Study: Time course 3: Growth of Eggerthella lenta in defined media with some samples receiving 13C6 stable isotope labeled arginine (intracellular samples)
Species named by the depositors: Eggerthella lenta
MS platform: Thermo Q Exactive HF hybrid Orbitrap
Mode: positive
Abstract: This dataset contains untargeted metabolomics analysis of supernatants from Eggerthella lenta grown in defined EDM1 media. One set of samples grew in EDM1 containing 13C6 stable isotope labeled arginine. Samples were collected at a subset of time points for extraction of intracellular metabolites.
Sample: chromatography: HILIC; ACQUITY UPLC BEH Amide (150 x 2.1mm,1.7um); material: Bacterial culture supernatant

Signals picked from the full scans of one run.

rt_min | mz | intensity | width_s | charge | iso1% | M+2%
2.44 | 343.212 | 4.0e4 | 9 | - | - | -
2.44 | 198.236 | 3.3e4 | 7 | - | - | -
2.45 | 198.194 | 8.4e4 | 12 | - | - | -
2.45 | 74.108 | 7.1e4 | 9 | - | - | -
2.45 | 141.989 | 6.9e4 | 22 | - | - | -
2.45 | 140.967 | 5.9e4 | 9 | - | - | -
2.45 | 99.092 | 4.6e4 | 49 | - | - | -
2.45 | 212.165 | 4.4e4 | 11 | - | - | -
2.45 | 103.131 | 3.6e4 | 22 | - | - | -
2.45 | 300.202 | 3.6e4 | 9 | - | - | -
2.45 | 137.998 | 3.4e4 | 12 | - | - | -
2.45 | 158.035 | 3.2e4 | 3 | - | - | -
2.45 | 302.917 | 2.6e4 | 5 | - | - | -
2.46 | 109.022 | 4.5e4 | 14 | - | - | -
2.46 | 165.114 | 3.7e4 | 14 | - | - | -
2.46 | 363.790 | 3.5e4 | 23 | - | - | -
2.46 | 215.150 | 3.2e4 | 8 | - | - | -
2.47 | 437.796 | 3.9e4 | 9 | - | - | -
2.48 | 272.295 | 2.4e5 | 4 | 1 | 26 | -
2.48 | 99.969 | 5.4e4 | 6 | - | - | -
2.49 | 182.976 | 1.8e5 | 18 | - | - | -
2.49 | 196.220 | 7.8e4 | 18 | - | - | -
2.49 | 99.014 | 7.3e4 | 7 | - | - | -
2.49 | 366.798 | 6.0e4 | 27 | - | - | -
2.49 | 184.181 | 3.5e4 | 14 | - | - | -
2.49 | 89.079 | 3.3e4 | 8 | - | - | -
2.50 | 214.070 | 2.8e5 | 14 | - | - | -
2.50 | 316.321 | 1.1e5 | 3 | - | - | -
2.50 | 182.969 | 5.2e4 | 9 | - | - | -
2.50 | 215.109 | 4.8e4 | 5 | - | - | -
2.50 | 183.003 | 3.5e4 | 5 | - | - | -
2.50 | 214.122 | 7.4e4 | 18 | - | - | -
2.50 | 357.824 | 4.2e4 | 13 | - | - | -
2.50 | 232.113 | 3.6e4 | 5 | - | - | -
2.50 | 184.540 | 3.5e4 | 8 | - | - | -
2.50 | 371.315 | 3.3e4 | 3 | - | - | -
2.50 | 128.963 | 3.0e4 | 9 | - | - | -
2.52 | 142.004 | 1.6e5 | 31 | - | - | -
2.52 | 144.976 | 9.6e4 | 14 | - | - | -
2.52 | 194.118 | 4.7e4 | 48 | - | - | -
2.52 | 438.379 | 4.6e4 | 5 | - | - | -
2.52 | 161.973 | 3.6e4 | 20 | - | - | -
2.52 | 98.966 | 2.9e4 | 4 | - | - | -
2.53 | 214.144 | 1.6e5 | 12 | - | - | -
2.53 | 183.150 | 1.5e5 | 75 | - | - | -
2.53 | 213.213 | 1.4e5 | 5 | - | - | -
2.53 | 141.928 | 7.1e4 | 5 | - | - | -
2.53 | 182.940 | 6.3e4 | 24 | - | - | -
2.53 | 209.946 | 6.3e4 | 72 | - | - | -
2.53 | 141.102 | 5.0e4 | 24 | - | - | -
2.53 | 100.039 | 4.6e4 | 38 | - | - | -
2.53 | 494.812 | 4.4e4 | 6 | - | - | -
2.53 | 97.965 | 4.3e4 | 20 | - | - | -
2.53 | 230.247 | 3.8e4 | 4 | - | - | -
2.53 | 142.435 | 3.3e4 | 7 | - | - | -
2.53 | 129.066 | 3.0e4 | 6 | - | - | -
2.54 | 214.972 | 1.5e5 | 5 | - | - | -
2.54 | 215.105 | 1.1e5 | 10 | - | - | -
2.54 | 239.149 | 6.4e4 | 18 | - | - | -
2.54 | 151.097 | 4.2e4 | 19 | - | - | -
2.54 | 98.014 | 3.8e4 | 3 | - | - | -
2.55 | 214.149 | 2.5e5 | 10 | - | - | -
2.55 | 214.064 | 1.1e5 | 5 | - | - | -
2.55 | 227.220 | 3.4e4 | 5 | - | - | -
2.55 | 137.964 | 2.7e4 | 6 | - | - | -
2.56 | 214.205 | 4.8e4 | 7 | - | - | -
2.56 | 182.154 | 3.0e4 | 6 | - | - | -
2.56 | 214.052 | 9.8e4 | 5 | - | - | -
2.56 | 119.975 | 4.8e4 | 27 | - | - | -
2.57 | 140.967 | 6.6e4 | 6 | - | - | -
2.57 | 246.243 | 6.0e4 | 16 | - | - | -
2.57 | 167.090 | 4.5e4 | 9 | - | - | -
2.57 | 336.311 | 4.0e4 | 12 | - | - | -
2.57 | 165.139 | 3.1e4 | 11 | - | - | -
2.58 | 141.928 | 7.2e4 | 20 | - | - | -
2.58 | 74.085 | 6.6e4 | 23 | - | - | -
2.58 | 208.170 | 6.3e4 | 74 | - | - | -
2.58 | 184.134 | 5.0e4 | 14 | - | - | -
2.58 | 248.863 | 4.2e4 | 8 | - | - | -
2.58 | 228.268 | 3.8e4 | 5 | - | - | -
2.58 | 145.134 | 3.2e4 | 25 | - | - | -
2.58 | 293.883 | 2.9e4 | 7 | - | - | -
2.59 | 198.177 | 2.4e5 | 11 | - | - | -
2.59 | 197.168 | 9.5e4 | 12 | - | - | -
2.59 | 214.129 | 6.3e4 | 6 | - | - | -
2.59 | 114.935 | 3.4e4 | 5 | - | - | -
2.59 | 193.106 | 3.1e4 | 9 | - | - | -
2.59 | 142.987 | 3.0e4 | 10 | - | - | -
2.59 | 88.968 | 3.0e4 | 3 | - | - | -
2.60 | 272.295 | 2.6e5 | 4 | - | - | -
2.60 | 100.932 | 2.4e5 | 24 | - | - | -
2.60 | 300.202 | 2.9e4 | 8 | - | - | -
2.62 | 166.098 | 1.6e5 | 200 | - | - | -
2.62 | 214.059 | 7.0e4 | 6 | - | - | -
2.62 | 99.014 | 6.6e4 | 5 | - | - | -
2.62 | 213.975 | 4.9e4 | 26 | - | - | -
2.62 | 302.916 | 4.8e4 | 3 | - | - | -
2.62 | 210.185 | 3.6e4 | 12 | - | - | -
2.62 | 156.150 | 2.7e4 | 4 | - | - | -
2.62 | 145.014 | 3.1e4 | 22 | - | - | -
2.62 | 149.023 | 2.8e4 | 3 | - | - | -
2.63 | 182.995 | 2.0e5 | 17 | - | - | -
2.63 | 198.196 | 9.1e4 | 31 | - | - | -
2.63 | 93.040 | 5.2e4 | 4 | - | - | -
2.63 | 146.987 | 5.0e4 | 12 | - | - | -
2.63 | 182.022 | 3.8e4 | 5 | - | - | -
2.63 | 183.962 | 3.7e4 | 9 | - | - | -
2.63 | 154.123 | 3.6e4 | 28 | - | - | -
2.63 | 156.138 | 3.5e4 | 15 | - | - | -
2.63 | 121.065 | 3.4e4 | 6 | - | - | -
2.63 | 142.435 | 3.1e4 | 8 | - | - | -
2.64 | 198.177 | 2.9e5 | 10 | - | - | -
2.64 | 241.228 | 4.1e4 | 11 | - | - | -
2.64 | 228.233 | 3.8e4 | 5 | - | - | -
2.65 | 182.975 | 1.7e5 | 24 | - | - | -
2.65 | 144.976 | 8.8e4 | 13 | - | - | -
2.65 | 233.122 | 5.1e4 | 22 | - | - | -
2.65 | 179.064 | 4.1e4 | 8 | - | - | -
2.65 | 215.152 | 3.6e4 | 8 | - | - | -
2.65 | 195.400 | 3.5e4 | 5 | - | - | -
2.65 | 183.682 | 3.5e4 | 8 | - | - | -
2.65 | 371.316 | 3.3e4 | 8 | - | - | -
2.65 | 536.728 | 3.1e4 | 6 | - | - | -
2.65 | 141.484 | 3.1e4 | 7 | - | - | -
2.65 | 424.363 | 3.0e4 | 9 | - | - | -
2.65 | 81.045 | 2.7e4 | 3 | - | - | -
2.66 | 141.954 | 2.6e5 | 16 | - | - | -
2.66 | 197.168 | 1.1e5 | 13 | - | - | -
2.66 | 196.187 | 6.7e4 | 27 | - | - | -
2.66 | 140.967 | 6.4e4 | 24 | - | - | -
2.66 | 183.001 | 6.1e4 | 30 | - | - | -
2.66 | 74.085 | 6.1e4 | 10 | - | - | -
2.66 | 164.107 | 5.8e4 | 34 | - | - | -
2.66 | 221.994 | 5.1e4 | 31 | - | - | -
2.66 | 135.102 | 3.6e4 | 7 | - | - | -
2.66 | 348.311 | 3.3e4 | 3 | - | - | -
2.66 | 542.701 | 3.3e4 | 5 | - | - | -
2.67 | 145.105 | 3.9e4 | 13 | - | - | -
2.67 | 196.943 | 3.9e4 | 10 | - | - | -
2.67 | 146.097 | 3.7e4 | 10 | - | - | -
2.68 | 268.140 | 3.4e4 | 7 | - | - | -
2.68 | 178.990 | 2.8e4 | 14 | - | - | -
2.69 | 214.070 | 2.9e5 | 3 | - | - | -
2.69 | 363.790 | 3.7e4 | 3 | - | - | -
2.70 | 74.094 | 8.4e4 | 6 | - | - | -
2.70 | 217.098 | 6.6e4 | 30 | - | - | -
2.70 | 99.014 | 5.1e4 | 4 | - | - | -
2.70 | 182.969 | 4.9e4 | 16 | - | - | -
2.70 | 223.054 | 4.8e4 | 30 | - | - | -
2.70 | 196.218 | 4.5e4 | 6 | - | - | -
2.70 | 232.114 | 3.8e4 | 2 | - | - | -
2.70 | 230.247 | 3.6e4 | 11 | - | - | -
2.70 | 248.864 | 3.3e4 | 3 | - | - | -
2.70 | 132.099 | 3.2e4 | 5 | - | - | -
2.71 | 200.237 | 1.2e5 | 8 | - | - | -
2.71 | 157.170 | 8.4e4 | 9 | - | - | -
2.71 | 99.969 | 4.9e4 | 3 | - | - | -
2.72 | 183.029 | 5.8e4 | 8 | - | - | -
2.72 | 77.999 | 4.7e4 | 22 | - | - | -
2.72 | 214.054 | 4.4e4 | 6 | - | - | -
2.72 | 214.030 | 2.5e5 | 15 | - | - | -
2.72 | 182.978 | 1.1e5 | 5 | - | - | -
2.72 | 74.108 | 5.9e4 | 26 | - | - | -
2.72 | 100.039 | 3.5e4 | 8 | - | - | -
2.72 | 198.160 | 2.9e4 | 10 | - | - | -
2.72 | 127.123 | 2.6e4 | 9 | - | - | -
2.73 | 141.990 | 7.0e4 | 24 | - | - | -
2.73 | 141.929 | 4.3e4 | 6 | - | - | -
2.77 | 215.105 | 9.8e4 | 6 | - | - | -
2.77 | 99.969 | 5.2e4 | 4 | - | - | -
2.77 | 178.035 | 4.4e4 | 43 | - | - | -
2.78 | 158.019 | 4.0e4 | 9 | - | - | -
2.78 | 198.177 | 2.6e5 | 9 | - | - | -
2.78 | 182.998 | 7.7e4 | 13 | - | - | -
2.78 | 214.140 | 5.4e4 | 5 | - | - | -
2.78 | 200.074 | 5.3e4 | 36 | - | - | -
2.78 | 214.051 | 5.2e4 | 4 | - | - | -
2.78 | 187.017 | 4.2e4 | 5 | - | - | -
2.78 | 304.902 | 3.2e4 | 18 | - | - | -
2.78 | 184.181 | 3.0e4 | 4 | - | - | -
2.78 | 149.023 | 2.6e4 | 2 | - | - | -
2.79 | 219.048 | 4.3e4 | 9 | - | - | -
2.79 | 651.681 | 3.2e4 | 5 | - | - | -
2.79 | 426.799 | 3.0e4 | 5 | - | - | -
2.80 | 214.203 | 3.8e4 | 9 | - | - | -
2.81 | 214.130 | 6.2e4 | 8 | - | - | -
2.81 | 394.352 | 4.5e4 | 29 | - | - | -
2.82 | 182.989 | 2.8e5 | 5 | - | - | -
2.82 | 100.077 | 3.5e4 | 3 | - | - | -
2.83 | 141.967 | 1.8e5 | 5 | - | - | -
2.83 | 183.985 | 1.1e5 | 5 | - | - | -
2.83 | 214.122 | 9.7e4 | 7 | - | - | -
2.83 | 214.060 | 9.6e4 | 23 | - | - | -
2.83 | 198.196 | 9.0e4 | 18 | - | - | -
2.83 | 144.989 | 8.7e4 | 13 | - | - | -
2.83 | 196.221 | 6.8e4 | 20 | - | - | -
2.83 | 215.109 | 5.5e4 | 12 | - | - | -
2.83 | 99.969 | 5.2e4 | 5 | - | - | -
2.83 | 218.091 | 5.2e4 | 14 | - | - | -
2.83 | 146.988 | 4.6e4 | 5 | - | - | -
2.83 | 196.151 | 4.2e4 | 7 | - | - | -
2.83 | 60.064 | 3.6e4 | 10 | - | - | -
2.84 | 213.208 | 6.6e4 | 6 | - | - | -
2.84 | 536.165 | 3.2e4 | 7 | - | - | -
2.84 | 130.123 | 3.0e4 | 4 | - | - | -
2.85 | 213.213 | 1.4e5 | 9 | - | - | -
2.85 | 214.057 | 7.9e4 | 10 | - | - | -
2.85 | 183.962 | 4.2e4 | 7 | - | - | -
2.85 | 93.040 | 3.4e4 | 4 | - | - | -
2.85 | 101.071 | 3.3e4 | 10 | - | - | -
2.85 | 114.935 | 3.1e4 | 11 | - | - | -
2.85 | 215.151 | 3.0e4 | 3 | - | - | -
2.85 | 112.967 | 2.6e4 | 5 | - | - | -
2.86 | 99.014 | 6.1e4 | 9 | - | - | -
2.86 | 165.139 | 3.3e4 | 11 | - | - | -
2.86 | 135.102 | 2.6e4 | 6 | - | - | -
2.87 | 432.238 | 4.2e4 | 46 | - | - | -
2.87 | 165.114 | 3.4e4 | 12 | - | - | -
2.89 | 218.212 | 1.3e5 | 8 | - | - | -
2.89 | 227.220 | 3.5e4 | 12 | - | - | -
2.89 | 272.903 | 3.3e4 | 6 | - | - | -
2.89 | 218.084 | 3.2e4 | 3 | - | - | -
2.89 | 139.992 | 3.1e4 | 4 | - | - | -
2.89 | 68.050 | 3.0e4 | 5 | - | - | -
2.90 | 214.034 | 3.1e5 | 17 | 1 | 13 | -
2.90 | 144.976 | 6.8e4 | 7 | - | - | -
2.90 | 182.940 | 6.7e4 | 70 | - | - | -
2.90 | 110.522 | 5.9e4 | 10 | - | - | -
2.90 | 99.969 | 4.8e4 | 5 | - | - | -
2.90 | 145.105 | 4.3e4 | 9 | - | - | -
2.90 | 119.975 | 3.3e4 | 10 | - | - | -
2.90 | 146.097 | 2.9e4 | 7 | - | - | -
2.91 | 161.973 | 3.2e4 | 3 | - | - | -
2.92 | 196.119 | 7.3e4 | 33 | - | - | -
2.92 | 233.122 | 6.1e4 | 37 | - | - | -
2.93 | 142.004 | 1.5e5 | 4 | - | - | -
2.93 | 144.975 | 8.4e4 | 16 | - | - | -
2.93 | 167.090 | 4.7e4 | 30 | - | - | -
2.93 | 110.060 | 3.9e4 | 49 | - | - | -
2.93 | 154.967 | 3.4e4 | 12 | - | - | -
2.93 | 119.071 | 3.0e4 | 14 | - | - | -
2.94 | 117.074 | 4.3e4 | 11 | - | - | -
2.94 | 84.044 | 4.0e4 | 18 | - | - | -
2.95 | 215.105 | 1.2e5 | 6 | - | - | -
2.95 | 182.967 | 3.3e4 | 6 | - | - | -
2.95 | 248.863 | 3.8e4 | 7 | - | - | -
2.96 | 182.978 | 1.6e5 | 5 | - | - | -
2.96 | 142.004 | 1.4e5 | 7 | - | - | -
2.96 | 214.123 | 7.9e4 | 2 | - | - | -
2.96 | 462.147 | 4.2e4 | 17 | - | - | -
2.96 | 313.143 | 3.7e4 | 11 | - | - | -
2.96 | 197.166 | 3.6e4 | 13 | - | - | -
2.96 | 137.107 | 3.4e4 | 25 | - | - | -
2.96 | 183.962 | 3.3e4 | 3 | - | - | -
2.97 | 100.932 | 2.4e5 | 62 | - | - | -
2.97 | 141.953 | 1.8e5 | 6 | - | - | -
2.97 | 182.995 | 1.7e5 | 23 | - | - | -
2.97 | 103.087 | 1.6e5 | 91 | - | - | -
2.97 | 196.183 | 1.0e5 | 29 | - | - | -
2.97 | 214.119 | 7.4e4 | 10 | - | - | -
2.97 | 196.220 | 6.9e4 | 30 | - | - | -
2.97 | 196.152 | 6.8e4 | 6 | - | - | -
2.97 | 230.248 | 5.8e4 | 14 | - | - | -
2.97 | 153.102 | 5.4e4 | 16 | - | - | -
2.97 | 182.970 | 5.3e4 | 6 | - | - | -
2.97 | 309.895 | 4.6e4 | 13 | - | - | -
2.97 | 394.793 | 3.8e4 | 4 | - | - | -
2.97 | 184.540 | 3.8e4 | 7 | - | - | -
2.97 | 198.237 | 3.8e4 | 15 | - | - | -
2.97 | 188.129 | 3.6e4 | 8 | - | - | -
2.97 | 288.290 | 3.5e4 | 8 | - | - | -
2.97 | 300.202 | 3.4e4 | 12 | - | - | -
2.97 | 112.087 | 3.4e4 | 6 | - | - | -
2.97 | 100.039 | 3.4e4 | 25 | - | - | -
2.97 | 148.098 | 3.3e4 | 11 | - | - | -
2.97 | 144.950 | 2.9e4 | 9 | - | - | -
2.98 | 197.168 | 1.1e5 | 25 | - | - | -
2.98 | 244.867 | 5.6e4 | 13 | - | - | -
2.98 | 331.917 | 5.0e4 | 19 | - | - | -
2.98 | 258.886 | 4.9e4 | 30 | - | - | -
2.98 | 238.227 | 3.6e4 | 7 | - | - | -
2.98 | 193.105 | 3.4e4 | 16 | - | - | -
2.98 | 187.017 | 3.4e4 | 9 | - | - | -
2.98 | 77.999 | 3.4e4 | 9 | - | - | -
2.98 | 139.993 | 3.3e4 | 18 | - | - | -
2.99 | 198.177 | 2.7e5 | 22 | - | - | -
2.99 | 336.311 | 3.5e4 | 11 | - | - | -
2.99 | 128.963 | 2.8e4 | 16 | - | - | -
2.99 | 225.205 | 2.7e4 | 9 | - | - | -
3.00 | 145.105 | 6.4e4 | 9 | - | - | -
3.00 | 228.008 | 5.5e4 | 44 | - | - | -
3.00 | 200.185 | 4.2e4 | 6 | - | - | -
3.00 | 199.001 | 3.6e4 | 9 | - | - | -
3.00 | 304.285 | 3.5e4 | 2 | - | - | -
3.00 | 536.727 | 3.4e4 | 8 | - | - | -
3.00 | 101.071 | 3.2e4 | 9 | - | - | -
3.01 | 214.149 | 2.8e5 | 8 | - | - | -
3.01 | 103.131 | 3.9e4 | 17 | - | - | -
3.02 | 99.014 | 6.8e4 | 6 | - | - | -
3.02 | 74.108 | 6.1e4 | 57 | - | - | -
3.02 | 183.031 | 5.7e4 | 34 | - | - | -
3.02 | 146.987 | 4.0e4 | 10 | - | - | -
3.02 | 145.014 | 2.8e4 | 7 | - | - | -
3.03 | 196.117 | 5.5e4 | 5 | - | - | -
3.03 | 337.121 | 4.2e4 | 10 | - | - | -
3.03 | 313.143 | 3.9e4 | 6 | - | - | -
3.05 | 214.045 | 4.4e4 | 11 | - | - | -
3.05 | 114.935 | 3.0e4 | 13 | - | - | -
3.05 | 404.301 | 2.9e4 | 6 | - | - | -
3.06 | 121.065 | 2.7e4 | 6 | - | - | -
3.07 | 117.110 | 3.1e4 | 5 | - | - | -
3.07 | 171.113 | 3.0e4 | 8 | - | - | -
3.07 | 408.369 | 2.7e4 | 5 | - | - | -
3.08 | 214.031 | 2.7e5 | 6 | 1 | 14 | -
3.08 | 141.952 | 2.0e5 | 62 | - | - | -
3.08 | 214.119 | 9.3e4 | 20 | - | - | -
3.08 | 214.058 | 9.3e4 | 3 | - | - | -
3.08 | 182.154 | 4.0e4 | 4 | - | - | -
3.08 | 141.485 | 2.7e4 | 6 | - | - | -
3.09 | 196.161 | 2.6e5 | 17 | - | - | -
3.09 | 141.953 | 2.1e5 | 8 | - | - | -
3.09 | 182.976 | 1.9e5 | 24 | - | - | -
3.09 | 142.004 | 1.6e5 | 37 | - | - | -
3.09 | 96.961 | 1.3e5 | 37 | - | - | -
3.09 | 141.970 | 6.9e4 | 13 | - | - | -
3.09 | 150.058 | 6.5e4 | 16 | - | - | -
3.09 | 182.999 | 6.4e4 | 18 | - | - | -
3.09 | 109.022 | 5.5e4 | 12 | - | - | -
3.09 | 141.929 | 5.1e4 | 7 | - | - | -
3.09 | 141.991 | 4.8e4 | 7 | - | - | -
3.09 | 218.091 | 4.7e4 | 37 | - | - | -
3.09 | 168.920 | 4.5e4 | 16 | - | - | -
3.09 | 90.507 | 4.0e4 | 30 | - | - | -
3.09 | 77.999 | 3.5e4 | 14 | - | - | -
3.09 | 198.160 | 3.5e4 | 30 | - | - | -
3.09 | 304.902 | 3.5e4 | 23 | - | - | -
3.09 | 117.139 | 3.2e4 | 15 | - | - | -
3.09 | 111.522 | 2.8e4 | 9 | - | - | -
3.10 | 241.228 | 3.8e4 | 6 | - | - | -
3.10 | 80.050 | 3.8e4 | 16 | - | - | -
3.10 | 320.884 | 3.3e4 | 11 | - | - | -
3.10 | 84.946 | 3.1e4 | 9 | - | - | -
3.11 | 227.220 | 3.5e4 | 5 | - | - | -
3.12 | 144.975 | 6.9e4 | 9 | - | - | -
3.12 | 99.969 | 5.3e4 | 8 | - | - | -
3.14 | 196.153 | 6.7e4 | 13 | - | - | -
3.14 | 214.205 | 5.1e4 | 14 | - | - | -
3.14 | 277.860 | 4.0e4 | 32 | - | - | -
3.14 | 127.975 | 3.8e4 | 6 | - | - | -
3.14 | 213.161 | 3.4e4 | 7 | - | - | -
3.14 | 432.823 | 2.7e4 | 7 | - | - | -
3.16 | 197.166 | 3.3e4 | 6 | - | - | -
3.17 | 198.235 | 2.9e4 | 5 | - | - | -
3.18 | 371.316 | 3.7e4 | 3 | - | - | -
3.18 | 363.790 | 3.5e4 | 25 | - | - | -
3.19 | 144.963 | 4.3e4 | 5 | - | - | -
3.19 | 316.797 | 2.6e4 | 3 | - | - | -
3.20 | 197.168 | 1.2e5 | 24 | - | - | -
3.20 | 155.118 | 8.3e4 | 44 | - | - | -
3.20 | 214.052 | 7.7e4 | 8 | - | - | -
3.20 | 99.969 | 5.5e4 | 6 | - | - | -
3.20 | 146.987 | 4.1e4 | 5 | - | - | -
3.20 | 88.968 | 3.9e4 | 8 | - | - | -
3.20 | 117.110 | 3.1e4 | 10 | - | - | -
3.20 | 505.749 | 2.8e4 | 4 | - | - | -
3.20 | 170.154 | 2.8e4 | 6 | - | - | -
3.20 | 336.311 | 2.7e4 | 5 | - | - | -
3.21 | 214.033 | 2.7e5 | 15 | - | - | -
3.21 | 196.182 | 2.1e5 | 2 | - | - | -
3.21 | 214.142 | 1.2e5 | 6 | - | - | -
3.21 | 214.123 | 1.1e5 | 6 | - | - | -
3.21 | 215.104 | 9.9e4 | 5 | - | - | -
3.21 | 182.941 | 6.5e4 | 15 | - | - | -
3.21 | 140.967 | 5.7e4 | 31 | - | - | -
3.21 | 223.054 | 5.6e4 | 49 | - | - | -
3.21 | 194.118 | 4.3e4 | 36 | - | - | -
3.21 | 462.147 | 3.5e4 | 17 | - | - | -
3.21 | 198.134 | 3.5e4 | 28 | - | - | -
3.21 | 302.269 | 3.4e4 | 8 | - | - | -
3.21 | 71.972 | 3.4e4 | 53 | - | - | -
3.21 | 171.113 | 3.1e4 | 5 | - | - | -
3.21 | 137.999 | 3.0e4 | 5 | - | - | -
3.21 | 109.076 | 2.9e4 | 14 | - | - | -
3.21 | 424.363 | 2.7e4 | 5 | - | - | -
3.21 | 64.016 | 2.6e4 | 5 | - | - | -
3.22 | 214.146 | 2.8e5 | 14 | - | - | -
3.22 | 99.014 | 7.8e4 | 5 | - | - | -
3.22 | 184.540 | 3.9e4 | 5 | - | - | -
3.22 | 241.228 | 3.9e4 | 7 | - | - | -
3.22 | 214.211 | 3.7e4 | 10 | - | - | -
3.22 | 187.144 | 3.3e4 | 4 | - | - | -
3.22 | 88.022 | 2.8e4 | 11 | - | - | -
3.22 | 121.065 | 2.6e4 | 4 | - | - | -
3.23 | 536.165 | 2.8e4 | 17 | - | - | -
3.23 | 188.107 | 2.6e4 | 4 | - | - | -
3.24 | 119.975 | 3.5e4 | 20 | - | - | -
3.24 | 99.092 | 3.3e4 | 15 | - | - | -
3.25 | 89.079 | 3.3e4 | 20 | - | - | -
3.25 | 217.082 | 2.8e4 | 5 | - | - | -
3.27 | 214.036 | 1.3e5 | 7 | - | - | -
